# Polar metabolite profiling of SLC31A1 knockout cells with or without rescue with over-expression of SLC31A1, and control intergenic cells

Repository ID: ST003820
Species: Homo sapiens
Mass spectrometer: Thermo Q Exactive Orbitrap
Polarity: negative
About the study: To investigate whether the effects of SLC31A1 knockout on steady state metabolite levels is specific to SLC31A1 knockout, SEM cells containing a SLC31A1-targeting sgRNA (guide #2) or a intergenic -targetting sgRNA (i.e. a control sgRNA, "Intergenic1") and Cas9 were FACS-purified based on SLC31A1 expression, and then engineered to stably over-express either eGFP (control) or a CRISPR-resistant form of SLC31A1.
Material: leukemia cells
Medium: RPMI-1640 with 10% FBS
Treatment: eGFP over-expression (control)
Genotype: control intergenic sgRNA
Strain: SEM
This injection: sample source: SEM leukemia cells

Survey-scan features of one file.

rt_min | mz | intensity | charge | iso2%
18.36 | 414.766 | 1.5e6 | 1 | 34
18.36 | 320.844 | 1.0e6 | 1 | 17
18.36 | 76.970 | 1.0e6 | - | -
18.36 | 119.002 | 7.1e5 | - | -
18.36 | 94.993 | 4.6e5 | - | -
18.36 | 536.705 | 3.8e5 | - | -
18.38 | 618.651 | 2.7e5 | - | -
18.39 | 154.915 | 3.0e6 | - | -
18.39 | 292.828 | 2.7e6 | - | -
18.39 | 72.970 | 2.7e6 | - | -
18.39 | 336.818 | 1.1e6 | 1 | 26
18.39 | 374.774 | 1.0e6 | 1 | 38
18.39 | 216.916 | 9.3e5 | - | -
18.39 | 141.974 | 8.8e5 | - | -
18.39 | 97.984 | 7.6e5 | - | -
18.39 | 117.955 | 7.3e5 | - | -
18.39 | 496.712 | 7.3e5 | 1 | 39
18.39 | 200.903 | 7.2e5 | - | -
18.39 | 294.826 | 7.0e5 | - | -
18.39 | 177.931 | 4.6e5 | - | -
18.39 | 156.913 | 4.6e5 | - | -
18.39 | 430.740 | 3.3e5 | - | -
18.39 | 172.926 | 2.9e5 | - | -
18.42 | 210.882 | 3.2e5 | - | -
18.44 | 432.921 | 5.7e5 | 1 | 17
18.44 | 257.982 | 4.7e5 | 1 | 12
18.53 | 128.035 | 1.9e6 | - | -
18.53 | 105.019 | 4.5e5 | - | -
18.55 | 116.929 | 8.1e5 | - | -
18.58 | 228.932 | 5.3e5 | - | -
18.58 | 310.878 | 5.2e5 | - | -
18.58 | 350.870 | 2.8e5 | - | -
18.64 | 162.940 | 3.0e5 | - | -
18.69 | 105.019 | 4.8e5 | - | -
18.72 | 94.993 | 6.1e5 | - | -
18.75 | 76.970 | 1.3e6 | - | -
18.77 | 188.939 | 5.9e5 | - | -
18.77 | 310.878 | 5.8e5 | - | -
18.77 | 432.816 | 4.2e5 | - | -
18.86 | 350.870 | 5.2e5 | 1 | -
18.86 | 416.842 | 3.6e5 | - | -
18.94 | 172.958 | 1.9e6 | - | -
18.96 | 95.980 | 1.1e6 | - | -
18.96 | 96.977 | 7.8e5 | - | -
18.99 | 136.040 | 3.7e5 | - | -
19.05 | 105.019 | 5.5e5 | - | -
19.07 | 94.993 | 6.2e5 | - | -
19.18 | 105.019 | 5.9e5 | - | -
19.29 | 105.019 | 5.4e5 | - | -
19.49 | 134.047 | 6.7e5 | - | -
19.49 | 400.868 | 3.8e5 | - | -
19.54 | 228.932 | 1.6e6 | - | -
19.54 | 334.897 | 9.4e5 | 1 | -
19.54 | 400.868 | 6.9e5 | - | -
19.54 | 268.925 | 5.8e5 | - | -
19.54 | 294.904 | 4.5e5 | - | -
19.54 | 184.968 | 3.7e5 | - | -
19.54 | 166.957 | 3.5e5 | - | -
19.54 | 440.861 | 3.0e5 | - | -
19.57 | 105.019 | 5.8e5 | - | -
19.60 | 138.020 | 8.9e5 | - | -
19.65 | 105.019 | 5.9e5 | - | -
19.68 | 95.980 | 1.1e6 | - | -
19.73 | 172.958 | 2.4e6 | - | -
19.84 | 400.868 | 3.2e5 | - | -
19.90 | 94.993 | 8.7e5 | - | -
